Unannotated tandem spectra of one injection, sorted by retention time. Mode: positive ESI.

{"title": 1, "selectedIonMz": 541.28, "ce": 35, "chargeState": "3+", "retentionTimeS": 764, "m_z": [491.62,509.97,525.97,736.80,737.45], "I": [109,100,59,999,203]}

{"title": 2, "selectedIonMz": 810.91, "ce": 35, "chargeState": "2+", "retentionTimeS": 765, "m_z": [666.11,679.80,680.49,722.62,727.85,736.56,737.37,788.16,793.18,801.76,994.55,1065.44,1164.59,1165.63,1221.67,1222.60], "I": [108,302,307,121,45,999,136,127,83,44,42,76,172,97,90,44]}

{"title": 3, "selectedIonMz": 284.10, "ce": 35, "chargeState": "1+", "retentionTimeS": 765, "m_z": [152.01], "I": [999]}

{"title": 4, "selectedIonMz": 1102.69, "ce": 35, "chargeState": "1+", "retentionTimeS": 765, "m_z": [339.24,485.28,486.30,487.38,504.37,514.24,607.32,608.33,647.30,648.40,665.32,666.28,891.34,892.48,893.45,971.48,1043.44,1044.39,1083.88,1084.75], "I": [98,204,216,47,42,45,77,47,266,241,999,817,70,123,79,85,73,223,197,330]}

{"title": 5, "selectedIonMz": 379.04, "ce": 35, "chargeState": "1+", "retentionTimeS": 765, "m_z": [310.05,311.03], "I": [320,999]}

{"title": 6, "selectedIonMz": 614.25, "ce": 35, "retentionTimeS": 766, "m_z": [283.28,325.54,356.10,399.41,401.37,451.23,456.50,485.22,494.36,495.11,496.70,499.15,538.69,549.94,552.18,559.10,569.93,573.70,581.40,591.96,596.53,604.93], "I": [241,169,237,176,391,354,191,253,308,157,247,214,291,232,152,683,159,243,898,393,999,213]}

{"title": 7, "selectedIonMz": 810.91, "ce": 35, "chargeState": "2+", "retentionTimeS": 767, "m_z": [666.10,680.05,722.62,736.63,737.48,787.88,788.49,793.64,1065.53,1164.55,1165.54,1221.60,1222.61], "I": [160,494,156,999,79,99,75,95,82,181,98,56,63]}

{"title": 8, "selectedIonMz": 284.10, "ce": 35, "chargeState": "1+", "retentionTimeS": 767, "m_z": [152.04], "I": [999]}

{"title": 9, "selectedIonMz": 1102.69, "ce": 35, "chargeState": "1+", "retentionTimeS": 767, "m_z": [339.18,485.22,486.18,504.12,505.26,599.45,607.22,608.39,647.38,648.30,665.30,666.39,746.05,892.41,893.37,971.43,989.42,1043.40,1044.34,1074.43,1083.94,1084.61], "I": [112,99,196,51,51,49,70,85,244,311,847,999,58,105,70,81,48,65,330,51,95,293]}

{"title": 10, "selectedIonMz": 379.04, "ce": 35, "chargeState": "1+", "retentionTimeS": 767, "m_z": [310.02,311.00], "I": [302,999]}

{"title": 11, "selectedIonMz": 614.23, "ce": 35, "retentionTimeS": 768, "m_z": [309.67,355.18,356.55,379.59,397.88,399.39,401.47,423.27,447.77,450.02,451.20,452.26,509.15,540.61,548.96,554.40,578.26,581.04,582.24,591.90,596.16,597.05], "I": [132,444,218,132,209,266,382,159,293,543,531,207,177,485,136,413,145,167,246,258,647,999]}

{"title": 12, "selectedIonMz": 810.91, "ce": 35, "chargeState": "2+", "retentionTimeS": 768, "m_z": [666.07,679.87,680.53,722.62,727.65,736.61,737.55,788.20,793.54,1065.48,1066.51,1164.55,1165.58,1221.55,1222.55], "I": [138,281,263,113,42,999,108,208,63,80,41,169,99,59,41]}

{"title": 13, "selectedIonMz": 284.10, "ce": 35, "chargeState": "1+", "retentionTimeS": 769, "m_z": [152.07], "I": [999]}

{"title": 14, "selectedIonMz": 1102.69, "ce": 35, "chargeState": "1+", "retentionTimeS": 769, "m_z": [339.28,372.27,485.46,486.53,504.31,607.44,608.40,647.32,648.35,665.30,666.44,874.79,876.26,891.32,892.40,893.46,971.58,989.55,1043.49,1044.37,1084.04,1084.75], "I": [67,42,264,141,57,73,67,245,253,999,933,48,49,48,127,65,52,45,74,181,235,262]}

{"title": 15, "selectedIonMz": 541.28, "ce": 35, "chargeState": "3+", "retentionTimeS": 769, "m_z": [491.58,498.06,509.80,526.04,680.04,736.71,737.40], "I": [144,44,71,68,51,999,174]}

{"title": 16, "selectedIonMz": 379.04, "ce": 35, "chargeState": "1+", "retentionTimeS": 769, "m_z": [309.99,310.98], "I": [319,999]}

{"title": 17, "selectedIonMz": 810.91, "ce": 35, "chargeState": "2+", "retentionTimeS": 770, "m_z": [665.82,666.61,679.84,680.49,722.45,723.12,728.04,736.60,737.46,788.18,793.11,1065.50,1164.51,1165.57,1221.64,1222.67], "I": [83,64,270,260,72,62,54,999,94,183,78,65,183,112,89,69]}

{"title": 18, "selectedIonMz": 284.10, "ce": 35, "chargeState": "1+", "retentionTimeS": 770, "m_z": [152.04], "I": [999]}

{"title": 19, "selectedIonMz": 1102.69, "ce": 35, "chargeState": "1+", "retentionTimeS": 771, "m_z": [339.29,357.26,391.16,485.41,486.42,487.43,607.27,608.43,647.24,648.40,665.29,666.32,746.31,892.54,893.40,970.77,971.60,989.56,1044.33,1083.85,1084.71], "I": [60,42,44,175,209,48,141,130,265,250,865,999,44,101,90,45,57,62,325,86,416]}

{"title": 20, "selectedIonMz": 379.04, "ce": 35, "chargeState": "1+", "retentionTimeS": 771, "m_z": [310.00,310.98], "I": [310,999]}

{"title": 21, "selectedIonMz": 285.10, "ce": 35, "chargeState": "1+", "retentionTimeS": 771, "m_z": [152.08,153.08], "I": [869,999]}

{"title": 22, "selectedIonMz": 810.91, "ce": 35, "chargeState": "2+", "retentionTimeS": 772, "m_z": [666.01,671.11,680.01,681.01,722.69,736.41,737.02,787.95,788.68,792.84,793.46,794.27,801.65,994.52,1065.44,1066.48,1164.59,1165.54,1221.63,1222.55], "I": [215,52,765,80,191,999,857,184,118,54,98,57,68,58,89,40,253,165,103,75]}

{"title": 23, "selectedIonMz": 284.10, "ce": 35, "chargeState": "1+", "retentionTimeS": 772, "m_z": [152.04], "I": [999]}

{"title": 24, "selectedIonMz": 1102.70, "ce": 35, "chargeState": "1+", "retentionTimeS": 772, "m_z": [339.24,485.26,486.27,504.27,536.74,607.43,608.42,633.35,647.35,648.36,665.28,666.32,745.55,891.57,892.53,893.55,971.53,989.48,1043.52,1044.48,1083.98,1084.69], "I": [75,137,145,55,79,67,83,57,211,164,544,999,42,41,114,51,68,62,59,253,99,329]}

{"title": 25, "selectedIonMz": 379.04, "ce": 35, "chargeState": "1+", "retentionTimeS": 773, "m_z": [309.97,310.97], "I": [301,999]}

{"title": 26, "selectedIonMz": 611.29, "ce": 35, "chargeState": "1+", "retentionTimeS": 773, "m_z": [195.07,196.14,224.20,236.12,237.25,365.30,366.24,367.27,368.22,369.22,397.22,398.27,399.24,436.18,437.23,438.23,448.22,449.21,450.15,578.31,579.40,593.35], "I": [170,100,41,57,68,69,130,46,71,120,456,953,273,88,141,52,440,999,355,252,130,62]}

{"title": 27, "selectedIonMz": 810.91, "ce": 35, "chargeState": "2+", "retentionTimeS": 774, "m_z": [665.86,666.64,680.11,722.40,723.10,736.66,788.18,793.29,801.73,1065.54,1164.53,1165.56,1221.52], "I": [88,61,466,65,54,999,180,75,45,66,135,68,63]}

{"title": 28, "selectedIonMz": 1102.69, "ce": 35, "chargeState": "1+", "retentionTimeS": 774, "m_z": [372.22,485.25,486.29,487.22,504.35,514.33,598.44,607.39,608.43,647.35,648.39,665.33,666.38,835.33,874.48,891.45,892.42,893.45,1043.70,1044.44,1083.59,1084.54], "I": [79,199,202,52,64,46,62,111,73,229,223,832,999,51,59,58,82,59,92,300,84,423]}

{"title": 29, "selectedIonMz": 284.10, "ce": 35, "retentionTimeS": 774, "m_z": [152.08,169.12], "I": [999,50]}

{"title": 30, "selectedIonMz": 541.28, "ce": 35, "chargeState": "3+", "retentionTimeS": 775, "m_z": [491.57,509.85,525.78,680.31,736.77,737.40], "I": [108,105,58,49,999,93]}

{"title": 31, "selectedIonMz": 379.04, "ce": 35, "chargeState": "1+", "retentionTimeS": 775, "m_z": [310.00,310.97], "I": [300,999]}

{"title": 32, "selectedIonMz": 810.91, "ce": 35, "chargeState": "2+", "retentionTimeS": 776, "m_z": [308.25,666.14,679.85,680.46,722.44,723.09,727.61,736.36,737.04,788.20,789.11,793.15,793.97,801.58,994.51,1065.44,1066.44,1164.57,1165.57,1221.60,1222.68], "I": [51,248,449,466,140,109,70,999,892,298,50,154,63,85,81,140,68,314,137,137,62]}

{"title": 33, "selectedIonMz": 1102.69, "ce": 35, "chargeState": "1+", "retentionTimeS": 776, "m_z": [339.23,485.34,486.32,487.37,514.28,607.39,608.44,633.41,647.40,648.39,665.29,666.29,746.30,891.61,892.46,893.46,971.49,989.53,1044.28,1083.65,1084.60], "I": [42,184,142,46,45,100,79,49,301,288,759,999,40,58,104,41,68,44,333,66,465]}

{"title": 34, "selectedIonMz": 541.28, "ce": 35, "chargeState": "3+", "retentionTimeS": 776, "m_z": [491.53,509.94,526.00,680.15,736.75,737.55], "I": [111,73,55,44,999,85]}

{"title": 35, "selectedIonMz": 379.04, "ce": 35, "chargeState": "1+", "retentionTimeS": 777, "m_z": [310.02,311.01], "I": [309,999]}

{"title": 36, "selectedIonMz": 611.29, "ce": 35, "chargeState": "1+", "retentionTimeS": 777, "m_z": [195.17,196.18,236.21,365.25,366.28,368.25,369.26,397.28,398.28,399.28,436.18,437.17,448.27,449.26,450.26,578.33,579.41], "I": [153,75,58,57,118,65,108,423,966,194,57,140,390,999,208,304,85]}

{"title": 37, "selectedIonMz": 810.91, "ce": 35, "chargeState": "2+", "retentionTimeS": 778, "m_z": [665.87,666.52,680.09,680.96,722.42,723.22,727.63,736.57,737.39,788.18,788.87,793.20,794.15,801.66,994.36,1065.42,1066.49,1164.58,1165.58,1221.55], "I": [85,97,538,72,82,103,41,999,144,195,48,77,44,41,45,79,41,172,83,70]}

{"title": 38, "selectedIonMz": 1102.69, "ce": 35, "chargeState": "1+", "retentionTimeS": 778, "m_z": [339.31,485.35,486.32,487.40,607.34,608.45,647.34,648.38,665.25,666.34,745.63,891.51,892.38,893.32,970.72,989.37,1043.53,1044.57,1073.49,1074.55,1083.61,1084.64], "I": [102,197,286,65,132,57,370,205,999,768,52,80,113,64,60,86,118,162,48,62,177,392]}

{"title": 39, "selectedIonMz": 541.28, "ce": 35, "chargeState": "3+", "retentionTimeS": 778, "m_z": [491.27,491.89,509.92,525.92,680.16,736.07,736.72,737.40], "I": [61,85,134,70,45,46,999,216]}

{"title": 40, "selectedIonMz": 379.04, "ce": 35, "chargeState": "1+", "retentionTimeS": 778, "m_z": [310.07,311.04], "I": [291,999]}

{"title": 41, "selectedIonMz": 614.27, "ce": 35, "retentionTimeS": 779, "m_z": [198.26,237.29,411.08,449.19,451.17,452.38,457.32,485.21,525.66,539.15,549.97,552.05,558.94,566.65,567.31,570.74,581.34,588.79,592.60,595.09,596.83,604.82], "I": [149,391,147,205,379,210,175,183,186,418,346,135,490,375,185,509,236,146,378,151,999,248]}

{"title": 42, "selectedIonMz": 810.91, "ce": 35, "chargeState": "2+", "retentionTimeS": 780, "m_z": [666.11,680.04,681.01,722.44,723.17,727.70,736.58,737.41,788.09,793.13,801.84,1065.55,1066.59,1164.49,1165.58,1221.59,1222.59], "I": [148,522,50,101,63,54,999,130,190,80,48,87,42,200,73,80,44]}

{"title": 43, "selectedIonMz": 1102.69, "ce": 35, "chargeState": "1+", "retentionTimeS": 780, "m_z": [339.28,340.19,485.29,486.27,487.33,504.40,505.24,607.35,608.36,647.30,648.35,665.27,666.31,745.59,892.48,893.54,971.47,989.61,1043.61,1044.51,1083.67,1084.74], "I": [63,52,183,268,68,83,59,158,99,267,386,822,999,56,94,81,93,85,80,278,65,501]}

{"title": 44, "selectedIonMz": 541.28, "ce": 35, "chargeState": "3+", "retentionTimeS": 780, "m_z": [491.12,491.73,497.92,509.89,525.69,680.32,736.42,737.03], "I": [40,133,60,118,47,62,355,999]}

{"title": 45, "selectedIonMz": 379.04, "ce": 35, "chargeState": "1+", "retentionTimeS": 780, "m_z": [310.00,310.99], "I": [306,999]}

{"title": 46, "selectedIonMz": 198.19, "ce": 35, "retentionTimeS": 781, "m_z": [67.08,69.02,71.21,72.19,79.10,81.13,83.10,86.06,93.05,95.12,97.08,100.13,107.16,109.10,111.16,114.24,121.10,125.19,128.21,156.27,163.27,180.25], "I": [218,415,121,141,223,402,917,194,471,511,999,288,600,106,237,307,508,250,218,165,121,324]}

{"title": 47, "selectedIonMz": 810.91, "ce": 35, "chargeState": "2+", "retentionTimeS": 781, "m_z": [308.21,666.02,679.89,680.54,722.67,728.39,736.41,737.01,788.15,789.06,793.68,801.84,994.51,1065.53,1066.58,1164.49,1165.53,1221.56,1222.62], "I": [53,145,530,388,158,46,999,726,344,43,91,61,45,112,81,272,147,119,83]}

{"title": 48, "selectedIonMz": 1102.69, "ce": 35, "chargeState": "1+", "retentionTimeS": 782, "m_z": [339.20,485.35,486.33,487.29,504.24,598.33,607.35,608.39,647.31,648.31,665.32,666.33,835.21,874.59,892.44,893.39,971.55,1043.44,1044.48,1074.63,1083.49,1084.65], "I": [86,292,229,59,83,51,95,74,334,204,999,922,51,60,93,95,61,113,266,50,142,373]}

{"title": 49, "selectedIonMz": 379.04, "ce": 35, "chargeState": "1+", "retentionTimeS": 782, "m_z": [309.98,310.98], "I": [284,999]}

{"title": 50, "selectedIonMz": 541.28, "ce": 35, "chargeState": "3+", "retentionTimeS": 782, "m_z": [491.60,509.90,680.33,736.92], "I": [148,85,75,999]}

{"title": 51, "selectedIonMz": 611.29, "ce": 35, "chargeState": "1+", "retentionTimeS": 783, "m_z": [195.09,196.13,236.17,237.27,365.20,366.24,367.27,368.37,369.36,397.33,398.35,399.34,436.21,437.23,448.23,449.26,450.37,578.26,579.36,593.37], "I": [166,77,58,41,63,129,42,59,112,484,958,191,75,154,412,999,186,333,108,47]}

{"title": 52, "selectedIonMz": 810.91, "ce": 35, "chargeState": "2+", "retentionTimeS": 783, "m_z": [308.28,421.21,666.06,680.08,680.92,722.35,723.11,727.69,736.31,736.99,788.12,788.97,793.63,802.17,994.41,995.54,1065.53,1066.54,1164.55,1165.58,1221.57,1222.60], "I": [56,41,204,826,138,112,116,92,999,954,286,59,127,54,67,51,161,69,300,194,153,118]}

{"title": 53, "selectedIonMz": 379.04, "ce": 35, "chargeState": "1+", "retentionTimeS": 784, "m_z": [309.97,310.95], "I": [312,999]}

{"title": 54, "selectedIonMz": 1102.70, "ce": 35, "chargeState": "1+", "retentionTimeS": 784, "m_z": [339.21,391.35,485.37,486.39,607.13,608.33,647.33,648.33,665.33,666.36,892.27,893.32,971.62,989.44,1044.40,1084.13,1084.83], "I": [44,46,128,217,97,72,140,233,690,999,77,98,41,63,336,125,259]}

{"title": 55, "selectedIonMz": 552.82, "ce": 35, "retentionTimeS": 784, "m_z": [324.34,325.35,326.38,361.93,390.89,410.88,425.68,445.66,457.10,466.50,488.84,498.59,504.89,510.00,517.02,518.76,533.36,535.18,536.02,538.33,541.97,543.17], "I": [976,265,247,304,568,237,763,360,999,598,278,488,659,316,244,587,863,239,558,386,944,802]}

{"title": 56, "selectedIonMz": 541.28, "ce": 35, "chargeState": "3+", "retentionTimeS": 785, "m_z": [491.59,498.18,509.93,525.95,680.27,736.82,737.52], "I": [106,65,97,76,57,999,158]}

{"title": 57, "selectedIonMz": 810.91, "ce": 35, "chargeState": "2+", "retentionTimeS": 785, "m_z": [665.81,666.57,680.00,680.84,722.58,727.67,736.56,737.51,788.04,793.25,793.95,1065.47,1066.60,1164.55,1165.52,1221.60,1222.60], "I": [97,71,491,87,123,43,999,57,202,73,41,51,60,180,97,82,41]}

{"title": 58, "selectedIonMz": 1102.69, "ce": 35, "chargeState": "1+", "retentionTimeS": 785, "m_z": [339.18,340.22,485.24,486.21,487.30,504.22,607.30,608.41,647.31,648.34,665.29,666.30,835.35,891.75,892.50,893.30,971.43,989.51,1043.79,1044.53,1083.98,1084.65], "I": [52,44,187,179,64,49,60,82,201,339,816,999,42,49,125,79,52,45,46,238,160,390]}

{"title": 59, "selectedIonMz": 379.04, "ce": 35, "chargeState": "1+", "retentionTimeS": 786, "m_z": [310.06,311.04], "I": [327,999]}

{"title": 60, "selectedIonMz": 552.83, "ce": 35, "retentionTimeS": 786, "m_z": [324.22,325.23,401.14,425.96,439.31,451.71,457.14,460.55,471.35,472.06,477.18,481.16,490.07,492.63,504.44,510.31,516.42,529.62,533.72,538.36,542.23,543.33], "I": [508,540,379,588,510,471,712,359,382,547,422,780,441,355,578,672,394,500,927,397,999,556]}

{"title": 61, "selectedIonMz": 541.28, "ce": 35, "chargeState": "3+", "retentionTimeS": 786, "m_z": [491.57,498.11,509.85,525.87,680.21,736.76,737.43], "I": [155,53,107,78,59,999,99]}

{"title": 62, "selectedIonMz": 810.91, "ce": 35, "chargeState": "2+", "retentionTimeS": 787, "m_z": [666.05,679.87,680.52,722.43,723.16,727.68,736.59,737.47,788.05,793.56,801.75,1065.54,1164.59,1165.61,1221.59], "I": [130,290,212,80,48,60,999,91,204,84,46,77,162,90,66]}

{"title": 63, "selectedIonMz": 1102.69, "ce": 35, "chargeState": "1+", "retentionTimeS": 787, "m_z": [339.27,485.30,486.26,504.28,607.31,608.44,632.34,647.37,648.36,665.28,666.26,746.41,891.45,892.44,970.74,988.56,989.40,1043.41,1044.45,1083.59,1084.66], "I": [117,205,189,47,117,62,46,358,180,999,657,41,83,121,41,41,46,155,128,181,318]}

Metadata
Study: Comparison of leaf metabolites among spinach varieties 2
Repository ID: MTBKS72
